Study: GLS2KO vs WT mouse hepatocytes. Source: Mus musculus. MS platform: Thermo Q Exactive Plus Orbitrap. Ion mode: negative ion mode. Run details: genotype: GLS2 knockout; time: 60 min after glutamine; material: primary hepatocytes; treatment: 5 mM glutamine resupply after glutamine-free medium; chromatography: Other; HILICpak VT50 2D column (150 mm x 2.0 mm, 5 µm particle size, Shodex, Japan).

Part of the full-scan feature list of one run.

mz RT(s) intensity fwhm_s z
126.8837 638 5.1e4 3 -
133.0520 638 4.6e4 63 -
157.0519 641 4.4e4 18 -
253.0863 642 9.0e4 20 -
126.9257 642 6.4e4 7 -
116.9346 643 1.0e5 31 -
126.9515 643 7.7e4 7 -
158.0472 643 3.5e4 3 -
144.0315 644 3.3e4 28 -
126.9346 645 3.8e4 11 -
127.2543 646 4.5e4 5 -
124.0279 646 3.3e4 22 -
126.8582 647 8.1e4 5 -
156.0666 647 4.8e4 158 -
126.8842 647 4.1e4 10 -
127.6022 648 1.1e5 14 -
126.2134 648 1.1e5 6 -
276.3282 648 5.5e4 6 -
220.8873 648 5.2e4 56 -
277.2701 649 6.1e4 4 -
99.0497 649 6.0e4 4 -
98.8483 649 5.4e4 5 -
113.1083 649 4.7e4 6 -
75.0751 649 4.1e4 5 -
112.8627 649 4.1e4 7 -
74.9422 649 3.7e4 8 -
171.0677 649 3.3e4 20 -
84.9241 649 3.3e4 7 -
85.0844 650 3.4e4 6 -
110.0360 650 2.0e5 42 -
72.9931 650 9.9e4 16 -
131.0361 650 7.0e4 24 -
118.0412 650 5.5e4 270 -
105.0458 650 4.1e4 28 -
144.0567 650 4.0e4 137 -
75.0753 650 3.1e4 14 -
127.2545 651 3.6e4 9 -
158.0472 651 3.4e4 9 -
102.9569 652 2.1e5 3 -
355.9383 652 9.9e4 3 -
254.8173 652 9.3e4 3 -
162.8817 652 8.8e4 3 -
186.8608 652 8.2e4 3 -
126.9261 652 6.6e4 4 -
104.9539 652 6.4e4 3 -
126.9242 652 6.4e4 5 -
299.9507 652 6.4e4 3 -
126.8845 653 9.7e4 7 -
126.2138 654 1.1e5 5 -
126.9249 654 9.9e4 7 -
126.8583 655 7.1e4 10 -
126.9348 656 3.5e4 6 -
126.8901 656 3.2e4 15 -
126.2133 657 1.1e5 6 -
126.7599 657 1.0e5 8 -
222.8844 657 3.3e4 62 -
126.9252 660 8.4e4 3 -
126.9249 662 1.2e5 3 -
126.9344 662 4.0e4 6 -
126.8856 663 9.0e4 5 -
126.9253 663 8.5e4 5 -
116.0718 663 5.6e4 354 -
158.0472 663 3.9e4 11 -
126.8849 664 1.2e5 11 -
126.9517 664 8.0e4 11 -
277.2699 664 3.5e4 12 -
126.9246 664 1.2e5 4 -
126.8583 664 8.0e4 14 -
130.0408 664 6.8e4 52 -
313.0308 664 5.3e4 23 -
253.8094 664 3.6e4 139 -
136.0517 664 3.2e4 44 -
127.6016 668 1.0e5 5 -
195.0511 669 2.0e5 24 -
158.0822 669 1.1e5 250 -
72.9931 669 1.1e5 6 -
88.0040 669 5.1e4 229 -
158.0472 669 4.2e4 8 -
126.2130 671 6.5e4 5 -
127.2545 671 3.0e4 9 -
144.0314 673 3.4e4 10 -
126.8582 673 7.7e4 5 -
127.6016 674 9.6e4 3 -
121.0295 674 4.0e4 74 -
99.0500 675 5.3e4 10 -
113.1084 675 3.1e4 16 -
72.9931 677 1.0e5 13 -
137.0356 677 4.1e4 158 -
105.0459 677 3.3e4 16 -
127.0519 678 2.2e5 3 -
131.0361 678 6.8e4 22 -
126.2131 678 6.6e4 10 -
158.0473 678 5.1e4 17 -
98.8484 678 4.7e4 18 -
276.3284 678 3.7e4 20 -
74.9423 678 3.4e4 22 -
171.0678 678 3.3e4 11 -
126.7597 679 2.4e5 6 -
127.0519 679 2.3e5 5 -
340.9022 679 3.0e4 17 -
126.9347 680 3.7e4 12 -
172.0630 680 3.0e4 85 -
82.0299 681 7.6e4 17 -
144.0315 681 3.4e4 4 -
121.0522 681 3.2e4 68 -
126.5564 682 5.7e4 11 -
127.2546 682 4.8e4 5 -
277.2700 682 4.1e4 13 -
75.0751 682 3.9e4 14 -
117.0458 682 3.3e4 60 -
85.0844 682 3.2e4 14 -
126.9520 683 8.9e4 22 -
99.0496 683 5.0e4 15 -
157.0520 683 4.6e4 10 -
127.6024 684 1.1e5 11 -
126.2136 684 1.0e5 8 -
126.9253 684 8.2e4 7 -
126.8581 684 7.7e4 10 -
126.9253 686 8.6e4 3 -
127.6014 686 5.1e4 16 -
126.8849 686 1.0e5 6 -
127.2557 686 3.5e4 3 -
126.8755 686 3.2e4 17 -
126.9523 688 6.6e4 9 -
126.8850 688 6.1e4 4 -
127.0521 689 1.1e5 5 -
121.0295 690 2.9e4 3 -
127.0508 691 1.5e5 6 -
72.9931 691 1.1e5 10 -
157.0520 691 5.0e4 8 -
126.8754 691 4.1e4 5 -
76.0121 692 9.0e4 86 -
126.8581 693 8.4e4 6 -
126.9249 693 6.6e4 5 -
126.9347 693 3.6e4 13 -
126.9256 694 1.2e5 4 -
126.8852 694 1.1e5 8 -
126.5564 694 6.0e4 3 -
126.9519 695 7.2e4 8 -
126.8911 695 3.2e4 14 -
127.2548 695 3.2e4 4 -
126.7592 698 2.3e5 6 -
126.2133 700 1.0e5 5 -
72.9931 703 1.1e5 9 -
111.0200 704 1.2e5 524 -
126.8582 704 8.4e4 14 -
75.0754 704 3.9e4 16 -
157.0519 705 4.5e4 10 -
127.2546 705 4.1e4 26 -
126.9344 707 3.9e4 7 -
86.0077 709 7.8e4 233 -
277.2693 709 3.7e4 5 -
372.6660 709 3.2e4 5 -
126.2137 710 1.1e5 3 -
99.0501 710 4.0e4 3 -
126.8842 712 7.8e4 3 -
174.0883 712 1.6e5 29 -
126.9248 712 9.1e4 6 -
127.6015 712 7.7e4 8 -
127.0523 713 1.2e5 3 -
72.9931 713 1.0e5 10 -
126.8581 713 8.9e4 18 -
131.0361 713 7.1e4 30 -
162.0772 713 3.1e4 10 -
158.0472 714 4.0e4 17 -
126.7600 715 5.7e4 6 -
131.0825 718 1.2e5 30 -
124.0404 718 3.0e4 27 -
119.0252 718 2.9e4 45 -
126.8903 718 3.4e4 8 -
110.0360 720 2.1e5 84 -
126.9246 720 1.0e5 8 -
126.9518 720 9.5e4 18 -
198.0749 720 3.2e4 12 -
134.0472 721 1.7e5 200 1
99.0495 721 6.7e4 6 -
133.0520 721 4.2e4 36 -
158.0472 721 3.6e4 3 -
121.0295 721 3.6e4 38 -
113.1084 721 3.2e4 6 -
222.8844 721 3.0e4 15 -
127.6014 722 6.9e4 10 -
99.0501 722 5.9e4 6 -
75.0751 722 4.8e4 6 -
85.0844 722 4.1e4 6 -
277.2699 722 4.1e4 6 -
372.6664 722 3.8e4 6 -
127.2540 723 4.4e4 3 -
316.7394 724 2.5e5 268 -
215.8377 724 2.2e5 463 -
116.0255 724 1.5e5 72 -
116.9346 724 1.3e5 294 -
318.7376 724 1.2e5 232 -
93.0288 724 9.6e4 488 -
126.5564 724 6.8e4 8 -
130.0408 724 6.7e4 114 -
391.9595 724 4.7e4 7 -
158.0472 724 4.2e4 7 -
96.9601 724 4.2e4 64 -
161.0455 724 3.5e4 24 -
105.0458 724 2.9e4 15 -
272.0752 724 2.9e4 9 -
98.8484 724 7.5e4 7 -
127.2550 724 5.0e4 9 -
276.3284 724 4.5e4 7 -
371.2000 724 4.2e4 7 -
74.9422 724 4.1e4 18 -
84.9242 724 3.4e4 14 -
112.8628 724 3.0e4 14 -
171.0677 724 2.9e4 6 -
127.6023 726 1.2e5 18 -
126.8593 728 6.3e4 7 -
66.0097 729 2.9e4 36 -
126.7599 730 1.5e5 5 -
126.8583 730 7.9e4 7 -
126.8844 732 4.7e4 4 -
126.8762 732 3.3e4 6 -
140.9860 732 3.0e4 153 -
143.0363 733 5.0e4 29 -
127.2545 734 3.9e4 17 -
126.9255 735 6.1e4 6 -
144.0315 735 3.3e4 49 -
126.2133 736 1.2e5 20 -
157.0520 736 4.3e4 6 -
126.9181 736 4.0e4 6 -
126.8903 736 3.0e4 20 -
126.9343 737 4.0e4 10 -
88.0404 737 3.2e4 144 -
76.0121 738 8.0e4 34 -
126.9514 739 7.7e4 3 -
127.6016 742 1.1e5 4 -
126.8842 742 6.0e4 10 -
105.0458 742 2.9e4 16 -
126.9250 743 1.1e5 9 -
126.9517 743 9.4e4 14 -
74.9422 743 3.7e4 3 -
126.8851 744 8.0e4 7 -
99.0496 744 5.3e4 3 -
372.6668 744 3.0e4 3 -
126.7594 745 1.6e5 15 -
126.2133 746 1.0e5 9 -
126.8589 748 6.0e4 9 -
82.0299 749 8.9e4 58 -
107.0251 750 3.3e4 292 -
142.0411 750 3.1e4 49 -
98.8490 750 2.9e4 15 -
126.2137 752 1.1e5 6 -
126.5562 752 5.3e4 15 -
127.2547 752 4.1e4 8 -
122.0250 752 2.9e4 28 -
126.8849 753 1.1e5 9 -
127.0526 753 3.8e4 10 -
126.8751 753 3.4e4 5 -
126.9252 754 1.1e5 9 -
126.8581 754 8.5e4 9 -
126.8839 755 7.7e4 3 -
72.9931 755 1.1e5 26 -
126.9518 755 8.1e4 4 -
131.0361 755 7.3e4 70 -
126.8590 756 4.7e4 3 -
126.8849 757 8.6e4 4 -
126.9520 757 7.5e4 5 -
126.9259 757 7.1e4 7 -
126.2130 757 7.1e4 10 -
157.0520 757 4.0e4 15 -
127.6024 759 1.2e5 22 -
158.0472 759 4.0e4 11 -
98.8483 760 6.5e4 4 -
74.9423 760 4.5e4 4 -
371.1995 760 3.8e4 6 -
276.3283 760 3.2e4 6 -
84.9241 760 3.1e4 6 -
75.0751 761 3.8e4 6 -
144.0315 764 3.8e4 8 -
124.0279 764 3.1e4 60 -
126.9192 766 3.2e4 10 -
110.0360 768 2.2e5 14 -
126.9515 768 8.6e4 13 -
228.9941 768 6.0e4 145 -
100.9532 768 5.8e4 254 -
127.2546 768 3.3e4 11 -
126.9350 771 3.9e4 19 -
126.7598 772 9.8e4 6 -
157.0520 772 4.6e4 9 -
509.9657 772 3.8e4 22 -
144.0314 772 3.1e4 3 -
126.8586 773 8.0e4 16 -
98.8483 773 4.9e4 7 -
127.0522 774 1.3e5 4 -
133.0520 774 4.0e4 18 -
126.8754 774 4.6e4 16 -
126.9263 776 5.6e4 4 -
158.0472 776 3.1e4 11 -
126.8847 777 8.3e4 8 -
76.0121 779 1.2e5 116 -
99.0497 779 8.4e4 4 -
75.0751 779 5.9e4 3 -
428.0594 779 4.8e4 21 -
372.6670 779 4.7e4 4 -
361.0753 779 4.0e4 25 -
188.0928 779 3.9e4 52 -
277.2703 779 3.5e4 4 -
172.0630 779 3.3e4 13 -
113.1084 779 3.0e4 4 -
126.7600 780 1.9e5 4 -
127.2544 780 5.3e4 5 -
121.0295 780 4.7e4 67 -
273.1205 780 3.5e4 23 -
126.8761 780 3.3e4 4 -
126.9255 781 1.1e5 7 -
127.2547 781 7.0e4 4 -
126.8846 784 1.2e5 7 -
126.9247 784 1.1e5 3 -
126.7597 785 2.4e5 4 -
72.9931 786 1.0e5 6 -
85.0845 786 3.3e4 4 -
158.0472 786 3.1e4 5 -
157.0520 786 5.2e4 12 -
126.8899 786 3.4e4 8 -
72.9931 788 1.0e5 7 -
127.0523 788 5.6e4 7 -
127.2543 788 3.4e4 7 -
126.9511 790 6.4e4 4 -
473.8661 790 6.4e4 108 -
157.0520 790 4.1e4 5 -
98.8482 792 6.9e4 3 -
156.0666 792 4.7e4 206 -
356.8971 794 1.9e5 233 -
110.0360 794 1.8e5 37 -
127.6019 794 1.4e5 11 -
126.2133 794 1.4e5 22 -
72.9931 794 1.2e5 4 -
126.8583 794 9.0e4 16 -
127.0148 794 8.5e4 224 -
187.1088 794 8.0e4 282 -
301.9897 794 5.7e4 80 -
126.9523 794 5.7e4 11 -
126.9349 794 4.7e4 4 -
168.0431 794 4.6e4 12 -
214.1086 794 3.2e4 11 -
398.8553 794 3.2e4 14 -
181.0871 794 3.2e4 167 -
165.0193 794 3.0e4 23 -
229.1194 795 6.1e4 58 -
157.0520 795 4.5e4 10 -
126.8753 798 3.5e4 21 -
104.0435 799 3.3e4 9 -
126.8843 799 7.0e4 5 -
105.0458 801 2.9e4 11 -
72.9931 802 1.2e5 18 -
126.9514 802 8.3e4 5 -
127.2546 802 3.5e4 8 -
127.6025 803 1.1e5 13 -
120.0568 803 1.0e5 15 -
143.0363 803 5.2e4 58 -
133.0520 803 4.6e4 35 -
121.0295 803 3.9e4 8 -
426.6941 804 5.0e4 145 -
126.9343 804 3.4e4 9 -
126.7598 805 2.0e5 3 -
126.9526 805 4.7e4 4 -
144.0315 805 3.0e4 18 -
126.9346 807 3.3e4 8 -
126.8839 808 5.8e4 7 -
158.0472 808 3.6e4 6 -
126.8848 809 1.2e5 10 -
130.0408 809 6.2e4 96 -
116.0255 810 1.3e5 40 -
127.6018 810 1.1e5 9 -
75.0751 810 5.2e4 15 -
277.2697 810 3.5e4 12 -
126.2140 811 1.1e5 19 -
74.9423 811 5.8e4 9 -
372.6661 811 4.5e4 9 -
371.1994 811 4.2e4 13 -
84.9241 811 3.8e4 12 -
127.2540 811 3.4e4 7 -
276.3280 811 3.4e4 13 -
127.0522 811 1.3e5 12 -
66.0098 811 3.1e4 20 -
126.8847 812 1.2e5 3 -
86.0077 812 6.0e4 63 -
127.2551 812 3.9e4 14 -
126.9511 813 6.9e4 16 -
125.0356 813 3.7e4 27 -
126.9341 813 3.4e4 18 -
68.0254 813 3.0e4 10 -
126.8851 814 9.7e4 3 -
126.9258 814 8.7e4 8 -
121.0295 814 3.4e4 7 -
126.2134 815 1.3e5 9 -
213.0493 815 1.0e5 4 -
102.9568 815 7.9e4 4 -
186.8608 815 4.6e4 12 -
159.0106 815 4.5e4 6 -
104.9539 815 3.2e4 4 -
126.2134 819 1.1e5 8 -
126.5562 819 5.5e4 23 -
72.9931 820 1.3e5 14 -
158.0472 820 3.5e4 8 -
